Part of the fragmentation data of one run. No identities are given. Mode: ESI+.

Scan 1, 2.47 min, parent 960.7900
Peak m/z, intensity [%]
204.9570, 100
220.9347, 46
226.9519, 13
272.9461, 55
282.9052, 37
288.9213, 75
300.9158, 18
318.9366, 67
319.9381, 34
320.9361, 31
334.9150, 72
350.8937, 97
402.9029, 35
442.8798, 39
443.8795, 13
458.8574, 12
460.8900, 34
464.8744, 34
502.8680, 14
556.8604, 12
670.8368, 14
671.8423, 14

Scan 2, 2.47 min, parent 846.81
Peak m/z, intensity [%]
90.9773, 100
158.9648, 8
204.9574, 52
205.9586, 7
206.9548, 6
220.9349, 51
226.9521, 7
232.9280, 7
250.9393, 5
272.9447, 16
282.9042, 18
288.9218, 31
300.9150, 5
318.9377, 33
319.9408, 5
320.9355, 8
334.9129, 29
346.9059, 5
350.8921, 34
402.9033, 5
418.8766, 5
444.9124, 5

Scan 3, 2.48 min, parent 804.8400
Peak m/z, intensity [%]
204.9572, 30
220.9348, 41
226.9515, 10
272.9442, 32
284.9379, 8
288.9216, 100
290.9425, 7
304.8957, 15
318.9379, 33
319.9377, 10
320.9360, 10
334.9147, 77
335.9178, 16
336.9128, 14
350.8924, 26
352.9263, 12
402.9027, 20
418.8792, 36
458.8581, 10
464.8738, 8
486.8698, 7
558.8587, 8

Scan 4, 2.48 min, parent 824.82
Peak m/z, intensity [%]
158.9643, 6
204.9572, 25
220.9345, 23
226.9516, 10
232.9283, 10
250.9389, 7
272.9445, 26
282.9050, 31
284.9376, 6
288.9218, 100
300.9159, 19
304.8956, 6
318.9371, 32
319.9396, 9
320.9360, 11
334.9147, 27
350.8911, 13
402.9014, 12
414.8962, 7
420.8970, 6
464.8734, 7
556.8590, 7

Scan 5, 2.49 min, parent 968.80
Peak m/z, intensity [%]
158.9642, 14
204.9572, 40
220.9343, 37
226.9521, 20
272.9442, 40
288.9219, 100
318.9377, 52
319.9392, 15
320.9352, 14
334.9149, 47
335.9163, 11
336.9132, 10
350.8911, 20
386.9246, 11
402.9024, 29
418.8792, 17
464.8753, 10
532.8633, 10
556.8600, 15
557.8605, 14
558.8564, 12
670.8412, 11

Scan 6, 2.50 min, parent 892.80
Peak m/z, intensity [%]
158.9642, 11
204.9571, 33
220.9345, 34
226.9514, 17
272.9441, 44
282.9047, 25
284.9383, 9
288.9217, 100
300.9158, 17
304.8960, 10
318.9372, 39
319.9390, 11
320.9363, 9
334.9145, 45
335.9163, 9
350.8924, 45
352.9252, 8
402.9029, 22
414.8957, 10
418.8801, 13
448.8945, 8
464.8729, 18

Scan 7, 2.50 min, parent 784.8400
Peak m/z, intensity [%]
158.9642, 11
204.9572, 32
220.9346, 47
226.9516, 13
272.9442, 27
284.9374, 12
288.9218, 100
304.8951, 10
318.9373, 24
319.9382, 10
320.9367, 8
334.9149, 54
335.9174, 13
350.8921, 57
402.9017, 14
418.8791, 26
420.8963, 19
464.8743, 15
465.8747, 8
466.8707, 11
488.8756, 19
556.8603, 9

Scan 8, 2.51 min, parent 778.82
Peak m/z, intensity [%]
158.9640, 20
204.9571, 41
220.9345, 56
226.9515, 34
272.9445, 53
274.9428, 11
282.9048, 38
288.9217, 100
300.9150, 26
304.8948, 12
318.9375, 39
319.9391, 11
334.9147, 59
335.9166, 17
336.9123, 11
350.8923, 70
402.9024, 32
418.8802, 17
420.8873, 13
464.8739, 14
480.8485, 10
532.8612, 12

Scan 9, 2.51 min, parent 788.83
Peak m/z, intensity [%]
158.9641, 5
204.9572, 13
220.9345, 20
226.9516, 7
272.9444, 17
288.9218, 100
289.9254, 4
318.9375, 13
319.9387, 4
320.9361, 5
334.9148, 27
335.9157, 5
350.8921, 6
352.9254, 3
402.9022, 34
403.9044, 6
418.8787, 5
470.8891, 5

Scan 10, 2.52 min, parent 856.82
Peak m/z, intensity [%]
158.9643, 4
204.9572, 10
220.9345, 17
226.9519, 8
272.9445, 19
282.9048, 5
288.9218, 100
289.9241, 4
318.9379, 10
334.9147, 20
335.9146, 3
350.8923, 7
356.9095, 4
402.9023, 34
403.9033, 6
418.8785, 6
424.8957, 3
470.8911, 10

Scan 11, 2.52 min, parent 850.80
Peak m/z, intensity [%]
158.9642, 6
204.9571, 19
220.9346, 35
226.9514, 12
272.9446, 26
273.9459, 6
282.9037, 9
284.9381, 6
288.9218, 100
304.8958, 11
318.9376, 19
320.9356, 6
334.9149, 49
335.9168, 10
350.8923, 90
352.9258, 7
402.9023, 22
418.8798, 64
464.8729, 32
465.8745, 7
486.8670, 9
532.8613, 20

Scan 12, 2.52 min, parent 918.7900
Peak m/z, intensity [%]
158.9642, 6
204.9573, 17
220.9344, 26
226.9517, 11
272.9446, 22
282.9034, 5
288.9218, 100
304.8960, 15
318.9376, 14
334.9147, 38
335.9163, 8
336.9115, 5
350.8921, 61
402.9025, 26
418.8796, 63
464.8731, 21
486.8674, 15
532.8613, 26
533.8630, 5
548.8367, 4
600.8477, 6
646.8355, 5

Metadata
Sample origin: Nostoc punctiforme
Instrument: Q Exactive
Preparation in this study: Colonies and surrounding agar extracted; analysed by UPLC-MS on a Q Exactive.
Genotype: pks2 knockout
Strain: ATCC 29133 (PCC 73102)
Dataset: Nostoc punctiforme ATCC 29133
